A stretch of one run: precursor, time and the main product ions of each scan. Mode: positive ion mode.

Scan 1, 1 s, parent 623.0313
540.0067 [100.0]
623.0317 [94.2]
477.9891 [45.2]
558.0166 [35.3]
393.9709 [30.1]
475.9964 [23.4]
455.9868 [22.0]
413.9777 [15.7]
331.9547 [14.4]
415.9709 [12.8]
541.0059 [11.6]
351.9630 [9.1]
289.9432 [8.4]
457.9872 [7.2]
478.9870 [6.2]
353.9551 [5.9]
333.9479 [4.8]
287.9455 [4.7]
125.9907 [4.6]
329.9619 [4.4]
269.9366 [4.1]
373.9639 [4.1]
311.9498 [4.1]
290.9261 [4.0]
395.9641 [4.0]
291.9386 [3.9]
204.9746 [3.7]
416.9585 [3.7]
559.0186 [3.6]
352.9484 [3.6]
349.9642 [3.4]

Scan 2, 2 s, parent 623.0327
540.0056 [100.0]
623.0331 [83.4]
477.9881 [40.6]
558.0157 [37.8]
393.9698 [25.9]
475.9926 [23.9]
455.9871 [21.1]
415.9722 [13.1]
413.9780 [12.1]
541.0081 [10.3]
331.9537 [10.2]
351.9612 [9.0]
457.9817 [7.4]
289.9406 [6.5]
478.9786 [5.4]
353.9581 [5.3]
333.9466 [5.2]
559.0212 [5.1]
291.9360 [4.4]
311.9480 [4.4]
287.9506 [4.2]
125.9901 [4.2]
269.9321 [3.9]
373.9628 [3.8]
352.9431 [3.8]
349.9651 [3.8]
391.9753 [3.4]

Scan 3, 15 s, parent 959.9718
280.0912 [100.0]
104.1045 [49.7]
221.0186 [28.6]
296.0642 [18.5]
537.2003 [7.3]
281.0906 [6.9]
348.0765 [5.2]
236.9930 [4.1]
605.1771 [3.2]

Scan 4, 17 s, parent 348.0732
221.0147 [100.0]
280.0865 [25.0]
104.1036 [14.1]
222.0189 [6.0]
198.9702 [5.9]

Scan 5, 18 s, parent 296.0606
104.1023 [100.0]
160.0333 [42.1]
162.0455 [40.9]
236.9877 [38.5]
158.9522 [16.3]
296.0626 [13.7]
226.0427 [10.2]
162.0222 [9.7]
236.9516 [9.4]
105.1085 [7.6]
207.9977 [6.7]
221.0194 [6.6]
134.0195 [5.8]
234.9878 [5.5]
177.0672 [5.3]
161.9966 [4.6]

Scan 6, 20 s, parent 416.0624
221.0155 [100.0]
280.0902 [37.1]
104.1042 [14.8]
198.9722 [7.7]
222.0216 [4.8]
281.0906 [4.4]

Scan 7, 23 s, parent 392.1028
221.0177 [100.0]
280.0885 [41.6]
104.1029 [16.1]
198.9723 [10.5]
188.9582 [7.5]
168.0692 [5.8]
116.0704 [5.8]
176.0643 [5.5]
136.0726 [5.1]
195.0731 [4.8]
260.9770 [4.6]
105.1086 [4.6]
280.0386 [4.4]
201.0685 [4.1]
176.9967 [3.9]
203.0427 [3.7]
258.1125 [3.6]
114.0602 [3.5]
149.0197 [3.5]
197.0532 [3.5]
263.0988 [3.5]
136.0475 [3.4]
259.0437 [3.3]
152.0595 [3.2]
207.0314 [3.2]
222.0267 [3.2]
150.0233 [3.1]
160.0519 [3.1]
199.9865 [3.1]
219.0688 [3.1]

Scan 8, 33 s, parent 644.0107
280.0882 [100.0]
221.0209 [52.2]
104.1058 [15.8]
281.0977 [14.4]
258.1135 [14.0]
280.0485 [7.9]
296.0496 [6.4]
176.0591 [5.2]
296.0723 [5.1]
176.9912 [4.9]
282.0845 [4.1]
451.0996 [4.0]
432.0863 [3.9]
213.0855 [3.7]
537.1898 [3.5]
297.0663 [3.4]
327.0783 [3.4]
237.0002 [3.3]
222.0220 [3.2]
460.1828 [3.1]
367.1045 [3.0]

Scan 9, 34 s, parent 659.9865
280.0903 [100.0]
221.0173 [55.6]
258.1096 [21.1]
104.1043 [18.2]
281.0958 [12.9]
296.0622 [9.5]
290.1252 [6.2]
272.1269 [5.6]
382.1281 [4.7]
220.9701 [4.5]
210.0502 [4.2]
365.0987 [3.8]
125.0018 [3.7]
335.1309 [3.7]
211.0629 [3.7]
198.9756 [3.6]
284.0484 [3.4]
597.0727 [3.3]
298.0948 [3.3]
548.1876 [3.3]
104.0422 [3.2]
222.0108 [3.2]
352.1460 [3.2]
336.0880 [3.1]
357.0078 [3.1]

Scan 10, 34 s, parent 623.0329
540.0062 [100.0]
623.0351 [79.6]
280.0905 [44.9]
477.9909 [40.4]
221.0206 [32.5]
558.0247 [23.2]
475.9930 [21.4]
393.9704 [20.5]
455.9887 [16.4]
413.9758 [15.7]
415.9686 [13.7]
289.9390 [13.6]
331.9507 [13.6]
351.9582 [10.0]
541.0135 [9.5]
258.1135 [8.4]
290.9186 [6.7]
395.9641 [6.4]
478.9898 [6.1]
353.9555 [5.5]
352.9262 [5.1]
456.9974 [4.9]
416.9689 [4.7]
333.9454 [4.6]
104.1017 [4.6]
457.9856 [4.6]
248.9837 [4.5]
311.9464 [4.5]
559.0237 [4.3]
540.9666 [4.1]
476.9843 [4.1]
247.9296 [4.1]
167.9982 [4.0]
291.9412 [3.7]
353.9047 [3.7]
176.0655 [3.6]

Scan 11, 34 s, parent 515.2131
258.1102 [100.0]
221.0177 [46.8]
104.1051 [44.6]
280.0866 [33.0]
259.1093 [7.5]
281.0982 [6.4]
105.1095 [5.4]
184.0697 [5.2]
296.0487 [3.4]

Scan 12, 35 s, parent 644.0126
280.0913 [100.0]
221.0178 [52.1]
104.1052 [28.3]
644.0060 [13.4]
258.1062 [12.9]
296.0637 [10.2]
281.0923 [8.1]
198.9752 [7.0]
222.0130 [5.8]
280.0204 [5.6]
338.1068 [4.2]
184.0642 [3.8]
403.2414 [3.7]
582.2350 [3.5]
116.0633 [3.3]
454.1071 [3.3]
453.1528 [3.1]
236.9897 [3.0]

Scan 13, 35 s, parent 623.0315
540.0110 [100.0]
623.0333 [81.3]
280.0903 [40.1]
477.9919 [38.9]
558.0176 [34.2]
221.0180 [31.3]
393.9664 [23.5]
455.9893 [18.5]
475.9899 [17.8]
415.9690 [17.2]
289.9424 [12.6]
413.9836 [11.2]
331.9519 [9.3]
541.0117 [8.0]
351.9570 [8.0]
287.9483 [6.0]
311.9444 [5.9]
395.9656 [5.8]
329.9641 [5.7]
539.8632 [5.5]
457.9627 [5.4]
478.9903 [5.2]
290.9256 [5.0]
333.9534 [5.0]
104.1055 [4.8]
204.9738 [4.5]
309.9436 [4.5]
352.9374 [4.5]
296.0670 [4.3]
457.9971 [4.3]
349.9723 [4.2]
456.9883 [4.2]
476.9949 [4.1]
258.1143 [4.0]
281.1028 [3.6]
373.9725 [3.6]

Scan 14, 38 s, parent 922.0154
280.0945 [100.0]
922.0145 [90.3]
221.0150 [31.5]
104.1057 [30.4]
296.0675 [22.5]
258.1061 [15.6]
537.1921 [9.1]
281.0833 [8.2]
281.1035 [7.8]
537.1468 [6.8]
279.9898 [5.8]
301.1415 [4.7]
507.1293 [4.0]
338.1357 [3.9]
519.1598 [3.3]
260.0272 [3.3]
280.1417 [3.2]
366.1489 [3.2]

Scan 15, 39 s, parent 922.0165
922.0154 [100.0]
280.0903 [79.9]
221.0152 [35.4]
258.1097 [22.1]
104.1056 [14.7]
281.0915 [12.4]
537.1977 [8.2]
296.0731 [8.1]
104.0836 [5.3]
236.9935 [4.7]
222.0205 [4.5]
789.9745 [4.5]
595.1710 [4.4]
351.1316 [4.3]
220.9857 [4.2]
271.0998 [4.1]
156.0381 [4.0]
566.9736 [4.0]
338.0540 [4.0]

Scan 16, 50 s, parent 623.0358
540.0071 [100.0]
623.0312 [88.5]
477.9894 [41.3]
558.0151 [37.4]
393.9726 [27.2]
475.9940 [23.7]
455.9885 [17.8]
413.9761 [13.6]
331.9511 [12.0]
415.9721 [11.6]
541.0110 [9.6]
351.9590 [9.6]
289.9453 [8.2]
457.9859 [6.7]
353.9547 [6.0]
352.9476 [5.7]
478.9893 [5.2]
269.9335 [5.2]
274.9319 [5.1]
333.9503 [4.6]
287.9515 [4.5]
291.9314 [4.5]
395.9671 [4.5]
290.9291 [4.4]
373.9697 [4.3]
559.0184 [4.1]
329.9541 [3.8]
292.9254 [3.7]
602.0131 [3.7]
332.9478 [3.4]
267.9394 [3.3]
411.9829 [3.1]
288.9419 [3.1]
204.9698 [3.0]
245.9381 [3.0]

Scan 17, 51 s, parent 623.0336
540.0056 [100.0]
623.0331 [89.8]
477.9899 [43.3]
558.0153 [35.7]
393.9674 [26.9]
475.9907 [23.6]
455.9898 [20.3]
413.9759 [16.0]
415.9706 [14.8]
331.9528 [13.8]
541.0111 [10.3]
351.9589 [9.4]
457.9774 [7.6]
289.9467 [6.4]
287.9450 [6.4]
478.9916 [6.0]
539.8967 [5.5]
269.9390 [5.1]
291.9368 [4.6]
395.9679 [4.4]
559.0247 [4.4]
329.9594 [4.2]
290.9261 [4.2]
333.9477 [4.1]
125.9903 [3.8]
352.9462 [3.7]
353.9553 [3.7]
311.9465 [3.5]
373.9547 [3.4]

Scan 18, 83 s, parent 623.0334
540.0054 [100.0]
623.0320 [94.6]
477.9874 [45.2]
558.0174 [39.8]
393.9689 [27.1]
475.9946 [21.8]
455.9862 [20.2]
413.9768 [17.0]
415.9708 [16.4]
331.9530 [12.8]
351.9621 [12.5]
541.0089 [10.2]
289.9414 [7.6]
457.9848 [7.1]
269.9354 [7.0]
478.9855 [6.9]
333.9490 [5.5]
125.9889 [5.5]
353.9554 [5.3]
373.9624 [5.1]
290.9289 [5.0]
395.9683 [4.8]
287.9463 [4.7]
559.0157 [4.6]
416.9601 [4.6]
329.9541 [4.5]
349.9641 [4.4]
352.9452 [3.9]
204.9696 [3.8]
602.0200 [3.7]
247.9303 [3.7]
168.0016 [3.6]
292.9228 [3.5]
248.9774 [3.4]
414.9760 [3.4]
309.9463 [3.3]

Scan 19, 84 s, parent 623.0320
540.0061 [100.0]
623.0311 [90.4]
477.9898 [40.7]
558.0170 [35.9]
475.9919 [23.7]
393.9707 [21.3]
455.9846 [17.7]
413.9746 [15.8]
541.0114 [14.5]
415.9738 [13.2]
331.9500 [12.7]
351.9583 [9.7]
457.9862 [8.1]
289.9428 [7.9]
353.9530 [6.3]
287.9467 [5.2]
373.9628 [5.2]
290.9254 [5.1]
478.9836 [5.1]
395.9650 [4.9]
291.9391 [4.8]
125.9900 [4.7]
416.9585 [4.4]
559.0187 [4.4]
329.9542 [4.1]
333.9496 [3.9]
494.0034 [3.8]
411.9760 [3.8]
371.9696 [3.7]
391.9800 [3.7]
311.9469 [3.6]
204.9691 [3.4]
269.9359 [3.4]
352.9467 [3.4]
267.9409 [3.4]
247.9294 [3.4]

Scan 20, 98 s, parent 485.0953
309.0603 [100.0]
198.0227 [40.0]
243.0795 [18.2]
310.0635 [17.1]
136.0735 [11.9]
192.0053 [10.3]
150.0505 [8.0]
249.1214 [7.3]
134.0611 [7.1]
157.0053 [6.8]
173.1005 [6.7]
156.0110 [6.7]
267.1394 [6.3]
155.0804 [6.3]
203.0815 [6.3]
116.0397 [6.1]
163.0641 [6.1]
201.0661 [5.5]
313.1841 [5.3]
135.0678 [5.1]
244.0808 [5.0]
233.1018 [4.8]
137.0716 [4.7]
258.1082 [4.7]
200.0255 [4.3]
214.0516 [4.3]
265.0370 [4.2]
308.8625 [4.1]
264.1277 [4.1]
309.1660 [4.1]
271.1071 [4.0]
184.0832 [4.0]

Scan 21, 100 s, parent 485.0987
309.0647 [100.0]
198.0237 [41.6]
243.0878 [24.8]
310.0704 [18.3]
134.0573 [13.6]
136.0761 [9.5]
156.0077 [4.9]
244.0919 [4.6]
162.0678 [4.3]
201.0718 [4.2]
152.0680 [3.7]
226.1117 [3.3]
175.0160 [3.2]
311.0521 [3.2]
267.0573 [3.1]

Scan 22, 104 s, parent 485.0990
309.0662 [100.0]
243.0880 [32.7]
198.0225 [31.6]
310.0602 [17.9]
136.0720 [12.0]
134.0583 [11.2]
244.0869 [7.8]
311.0616 [6.1]
308.9890 [5.6]
199.0251 [4.5]
192.0098 [4.1]
162.0628 [3.7]
150.0517 [3.6]
108.0399 [3.4]
156.0107 [3.4]
243.0557 [3.4]
201.0818 [3.3]
112.0463 [3.3]

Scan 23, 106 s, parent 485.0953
309.0622 [100.0]
198.0211 [51.2]
243.0873 [20.2]
310.0622 [19.9]
136.0748 [15.7]
134.0585 [12.8]
112.0493 [8.3]
199.0191 [8.1]
150.0544 [4.9]
174.0274 [4.0]
108.0414 [3.3]

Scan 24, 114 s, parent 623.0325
540.0052 [100.0]
623.0334 [92.3]
477.9888 [41.1]
558.0150 [34.1]
475.9915 [27.3]
393.9702 [27.0]
455.9839 [21.9]
413.9773 [14.1]
415.9724 [14.1]
541.0123 [12.6]
331.9535 [11.0]
351.9588 [9.8]
289.9419 [8.9]
457.9851 [6.5]
353.9527 [6.3]
395.9598 [5.7]
333.9531 [5.6]
478.9832 [5.4]
352.9434 [5.2]
559.0195 [5.0]
269.9394 [5.0]
311.9467 [4.7]
291.9390 [4.7]
125.9910 [4.5]
329.9558 [4.5]
290.9286 [4.5]
287.9458 [4.3]
416.9625 [4.1]
411.9811 [4.1]
204.9753 [3.9]
373.9617 [3.8]
371.9673 [3.3]
391.9764 [3.1]

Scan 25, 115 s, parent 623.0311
540.0057 [100.0]
623.0309 [93.0]
477.9886 [37.4]
558.0156 [35.1]
475.9965 [24.8]
393.9689 [22.4]
455.9869 [21.5]
413.9804 [14.5]
331.9530 [14.3]
541.0079 [13.8]
415.9715 [13.7]
351.9578 [8.1]
289.9424 [8.0]
457.9833 [7.6]
269.9367 [6.9]
287.9476 [6.5]
373.9620 [5.6]
329.9553 [5.2]
352.9403 [5.0]
291.9379 [4.8]
478.9826 [4.5]
353.9518 [4.4]
349.9652 [4.3]
416.9590 [4.3]
559.0157 [4.1]
333.9469 [4.0]
248.9753 [3.9]
311.9488 [3.8]
395.9683 [3.8]
477.0009 [3.7]
125.9900 [3.6]
274.9315 [3.4]
204.9760 [3.4]
602.0264 [3.3]
285.9526 [3.3]

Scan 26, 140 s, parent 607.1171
315.0502 [100.0]
316.0578 [16.8]
158.1162 [14.6]
293.0620 [13.2]
313.1235 [8.8]
254.1429 [8.3]
333.1422 [7.8]
271.0753 [7.7]
145.0621 [7.3]
333.0531 [7.2]
282.1382 [7.1]
295.0985 [6.5]
348.9968 [6.2]
136.0760 [6.1]
260.0714 [6.1]
278.0362 [5.8]
300.0878 [5.6]
151.0894 [5.5]
262.9991 [5.5]
217.1139 [5.3]
198.0842 [5.2]
324.1552 [5.2]
393.1117 [5.2]

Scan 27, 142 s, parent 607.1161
315.0517 [100.0]
316.0524 [15.8]
317.0542 [10.2]
293.0558 [9.2]
158.1160 [9.0]
314.1147 [6.5]
136.0786 [5.7]
372.1031 [5.5]
171.1116 [5.0]
162.0550 [4.9]
198.0226 [4.8]
249.1188 [4.8]
313.0862 [4.3]
173.1323 [4.1]
314.9738 [4.1]
315.1380 [4.0]
159.0719 [3.8]
187.0952 [3.8]
318.1508 [3.8]
232.0908 [3.7]
311.1600 [3.7]
229.1217 [3.6]
145.0517 [3.5]
332.1176 [3.5]
155.1092 [3.4]
231.0854 [3.3]
244.0891 [3.3]

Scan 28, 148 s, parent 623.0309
540.0067 [100.0]
623.0305 [85.2]
477.9910 [38.6]
558.0178 [33.1]
475.9933 [24.3]
393.9692 [22.3]
455.9890 [19.4]
413.9732 [16.3]
415.9720 [13.3]
541.0070 [11.3]
331.9547 [11.1]
351.9613 [9.3]
289.9436 [8.1]
329.9554 [7.0]
291.9349 [6.2]
373.9657 [5.7]
290.9276 [5.3]
457.9808 [5.2]
287.9444 [5.0]
395.9664 [4.6]
269.9366 [4.6]
353.9494 [4.5]
478.9866 [4.4]
559.0182 [4.3]
292.9229 [4.2]
411.9861 [4.1]
349.9597 [3.8]
333.9517 [3.8]
391.9688 [3.5]
414.9644 [3.4]
352.9392 [3.3]

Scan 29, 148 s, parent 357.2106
169.1693 [100.0]
197.1631 [60.7]
145.0564 [16.7]
170.1665 [15.9]
225.1530 [15.1]
98.0933 [12.4]
198.1672 [10.4]
166.0840 [9.2]
244.1286 [8.4]
169.0966 [7.9]
216.1348 [7.5]
198.0177 [6.6]
140.0735 [5.8]
169.1264 [5.7]
208.0863 [5.5]
296.1425 [5.4]
100.1073 [5.4]
245.1405 [5.3]
195.1089 [5.2]
232.0235 [5.2]
210.1239 [4.9]
144.0914 [4.8]
243.1770 [4.6]
247.1273 [4.6]
170.0398 [4.5]
124.1177 [4.3]
140.1403 [4.3]
213.1223 [4.2]
226.1595 [4.2]
126.0567 [4.2]
122.0528 [4.1]
211.0189 [4.1]
153.0509 [3.9]
177.1265 [3.9]
177.0669 [3.7]
231.0634 [3.7]

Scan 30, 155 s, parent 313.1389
204.1015 [100.0]
249.1269 [41.6]
162.0894 [32.7]
222.1084 [25.7]
267.1366 [25.4]
251.1408 [18.2]
176.1063 [13.7]
268.1333 [13.5]
223.1129 [11.7]
190.0820 [11.1]
216.1263 [11.0]
205.1095 [10.7]
140.1418 [9.4]
269.1487 [8.7]
176.0739 [8.5]
170.1119 [8.3]
175.0807 [8.1]
175.1097 [7.9]
166.0431 [7.6]
234.1102 [7.6]
152.0696 [7.5]
164.0462 [7.3]
214.1766 [7.3]
169.0596 [7.2]
201.0991 [7.2]
253.1153 [7.2]
195.1268 [7.2]
164.0680 [6.9]
251.1148 [6.9]
197.0913 [6.8]
295.1805 [6.6]
155.1155 [6.5]
198.0939 [6.5]
172.0110 [6.3]
154.0858 [6.3]
206.0943 [6.1]

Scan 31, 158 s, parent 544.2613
197.1645 [100.0]
169.1701 [95.0]
148.0578 [41.9]
320.1060 [33.9]
225.1588 [33.1]
205.0764 [21.6]
301.0757 [17.9]
170.1768 [15.0]
198.1705 [13.4]
267.1280 [12.6]
284.1240 [12.6]
170.0456 [11.8]
173.0525 [10.8]
302.0900 [10.8]
145.0685 [10.5]
256.1171 [8.9]
332.1188 [8.9]
98.0924 [8.9]
257.0806 [8.8]
296.1607 [8.7]
284.0937 [8.2]
214.1104 [8.2]
268.1046 [8.0]
185.1294 [7.9]
207.1145 [7.9]
340.1858 [7.8]
187.0492 [7.5]
181.0987 [7.4]
253.1567 [7.4]
294.1113 [7.3]
223.0570 [7.3]
127.0521 [6.9]
145.0487 [6.9]
171.1189 [6.9]
301.1264 [6.9]
144.0441 [6.7]

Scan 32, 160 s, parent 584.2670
229.1527 [100.0]
224.0710 [31.5]
299.0932 [24.6]
281.0859 [24.3]
558.0189 [20.2]
127.0848 [18.2]
155.0794 [14.5]
279.1282 [12.3]
301.0708 [12.2]
282.0784 [12.1]
308.1077 [11.9]
356.1172 [11.8]
308.1326 [11.8]
230.1522 [11.7]
286.1570 [11.5]
310.1008 [11.5]
155.0590 [11.2]
303.0671 [10.1]
338.1153 [9.1]
155.0467 [8.8]
304.0650 [7.7]
304.0951 [7.4]
453.1719 [7.3]
304.1218 [7.0]
352.1525 [7.0]
181.0538 [6.7]
214.0840 [6.6]
300.1031 [6.6]
307.0826 [6.6]
322.1377 [6.5]
225.0625 [6.5]
357.0721 [6.5]
271.1170 [6.4]
279.1005 [6.1]
173.0939 [6.1]
237.0766 [6.1]

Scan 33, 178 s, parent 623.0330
540.0067 [100.0]
623.0340 [96.0]
477.9919 [36.0]
558.0168 [31.4]
475.9929 [23.5]
393.9711 [21.5]
455.9857 [20.9]
413.9737 [14.9]
415.9709 [13.1]
541.0089 [12.6]
331.9539 [12.3]
289.9477 [8.7]
351.9615 [8.5]
457.9807 [6.4]
478.9919 [5.8]
353.9550 [5.6]
395.9698 [4.7]
269.9393 [4.4]
290.9236 [4.3]
311.9539 [4.0]
411.9850 [3.9]
391.9776 [3.8]
559.0137 [3.8]
287.9465 [3.7]
171.1459 [3.5]
373.9614 [3.5]
416.9629 [3.4]
349.9639 [3.4]

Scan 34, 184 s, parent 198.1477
198.1479 [100.0]
180.1350 [75.0]
136.1094 [30.5]
140.0694 [27.7]
156.1390 [12.6]
114.0536 [12.2]
96.0432 [11.1]
126.0910 [11.0]
124.0748 [10.3]
137.0948 [7.3]
136.0819 [5.6]
154.1215 [5.6]
154.0703 [5.2]
112.0746 [4.6]
117.0706 [4.3]
109.1021 [4.0]
181.1398 [3.8]
98.0572 [3.7]
141.0712 [3.7]
180.0693 [3.7]
178.1185 [3.5]
112.1068 [3.2]
115.0527 [3.2]
162.1291 [3.0]
125.0768 [3.0]
153.1085 [2.7]
151.0744 [2.7]
124.1137 [2.6]
154.0418 [2.6]
138.1041 [2.5]
155.0903 [2.5]
109.0560 [2.4]
170.1555 [2.4]
110.0600 [2.3]
134.0982 [2.3]
135.0834 [2.3]

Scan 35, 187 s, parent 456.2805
215.1375 [100.0]
140.0687 [60.7]
208.0909 [17.7]
216.1423 [15.6]
225.1254 [14.4]
131.1169 [13.7]
215.1054 [12.3]
239.0842 [11.3]
229.1534 [10.0]
225.1571 [9.6]
184.1303 [9.5]
242.1488 [9.3]
180.0865 [8.4]
181.0954 [8.2]
253.1534 [7.8]
169.1301 [7.7]
195.0980 [7.6]
238.1223 [7.5]
260.1342 [7.0]
141.0723 [6.9]
217.1423 [6.8]
242.0994 [6.5]
155.0923 [6.4]
201.0578 [6.3]
144.0796 [6.2]
230.1148 [6.2]
228.1145 [6.1]
312.1676 [6.0]
175.0732 [5.9]
189.1224 [5.8]
326.1790 [5.8]
251.1307 [5.7]
197.1247 [5.6]
203.0996 [5.6]
243.1657 [5.6]
439.1802 [5.5]

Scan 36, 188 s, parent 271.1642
140.0665 [100.0]
252.1579 [29.2]
141.0747 [18.6]
114.0632 [15.5]
114.0499 [10.9]
105.0664 [9.4]
192.1037 [9.3]
112.0754 [8.9]
210.1503 [8.9]
164.1004 [8.7]
150.0569 [8.1]
150.0918 [7.3]
181.0936 [7.0]
224.1623 [7.0]
192.1337 [6.8]
122.0905 [6.5]
252.1153 [6.3]
234.1497 [6.2]
253.1692 [6.2]
128.1035 [5.8]
199.0798 [5.6]
125.1007 [5.4]
168.0580 [5.3]
135.0778 [5.3]
164.0739 [5.3]
151.0814 [5.1]
167.0410 [5.1]
182.1549 [5.1]
120.0604 [4.8]
107.0337 [4.7]
208.0673 [4.7]
253.1321 [4.6]
121.0044 [4.5]
189.0835 [4.5]
121.0737 [4.4]
205.1208 [4.4]

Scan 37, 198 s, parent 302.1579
241.0970 [100.0]
226.0751 [58.3]
213.1038 [54.1]
256.0974 [53.9]
212.0946 [42.8]
255.1119 [40.1]
227.1172 [33.7]
240.0825 [27.7]
198.0744 [22.0]
228.0927 [20.4]
238.1787 [16.1]
158.0979 [15.1]
214.1055 [13.6]
259.1386 [13.6]
140.0674 [13.4]
185.0938 [13.3]
210.0902 [12.8]
200.1034 [12.7]
145.0970 [12.5]
138.0903 [11.9]
197.0795 [11.6]
186.0853 [11.5]
227.0780 [11.5]
112.0798 [11.3]
225.0612 [11.1]
257.0854 [11.1]
143.0809 [11.1]
219.1344 [10.9]
242.0995 [10.9]
224.1656 [10.7]
283.1021 [10.7]
211.0905 [10.4]
149.0925 [10.2]
162.0480 [9.5]
229.0922 [9.4]
148.0553 [8.8]

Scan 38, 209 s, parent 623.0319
623.0322 [100.0]
540.0063 [95.0]
477.9884 [35.5]
558.0175 [29.8]
475.9932 [22.6]
393.9710 [19.4]
455.9855 [15.5]
415.9709 [12.5]
541.0109 [11.4]
413.9752 [11.4]
331.9526 [10.0]
289.9433 [7.9]
351.9592 [7.6]
457.9809 [6.2]
373.9614 [5.2]
329.9605 [4.8]
559.0200 [4.5]
352.9476 [4.3]
478.9843 [4.3]
290.9291 [4.1]
269.9359 [4.0]
291.9396 [3.8]
287.9467 [3.7]
353.9569 [3.6]
395.9641 [3.5]
125.9908 [3.5]

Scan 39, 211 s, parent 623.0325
540.0063 [100.0]
623.0319 [93.7]
477.9899 [41.2]
558.0177 [33.2]
393.9708 [24.6]
475.9943 [22.0]
455.9863 [20.5]
415.9757 [14.5]
541.0057 [14.4]
331.9513 [14.4]
413.9746 [13.4]
351.9638 [9.7]
457.9828 [7.4]
289.9417 [7.3]
478.9822 [5.4]
353.9567 [5.4]
352.9462 [5.0]
329.9627 [4.8]
290.9281 [4.8]
287.9504 [4.6]
269.9357 [4.5]
395.9658 [4.4]
333.9484 [4.2]
247.9337 [4.1]
291.9407 [4.1]
373.9725 [4.0]
245.9363 [3.8]
257.1259 [3.7]

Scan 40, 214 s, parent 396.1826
152.1080 [100.0]
366.1012 [63.4]
313.0881 [63.0]
194.1134 [62.8]
229.1564 [59.3]
375.0879 [54.7]
255.1078 [51.3]
152.0693 [50.9]
212.0944 [45.1]
340.1468 [44.1]
374.1697 [41.5]
314.0688 [41.3]
296.0507 [41.1]
340.1100 [40.9]
339.0933 [39.9]
348.1015 [38.6]
259.0916 [37.8]
378.0607 [37.8]
268.1150 [37.1]
258.0237 [34.4]
321.1315 [34.4]
185.0739 [34.0]
384.1301 [33.4]
198.0952 [32.6]
349.1114 [32.4]
319.1140 [31.7]
136.0753 [30.9]
251.1390 [30.9]
283.0874 [30.1]
303.1121 [29.4]
201.1518 [29.2]
237.1196 [29.0]
180.0649 [28.8]

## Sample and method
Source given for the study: animalia
Instrument: maXis
Preparation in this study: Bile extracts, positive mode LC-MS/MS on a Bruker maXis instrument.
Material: bile
Method: positive mode LC-MS/MS, maXis
Data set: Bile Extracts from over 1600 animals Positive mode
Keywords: Bile Acids, Animals, Bile Salts
Repository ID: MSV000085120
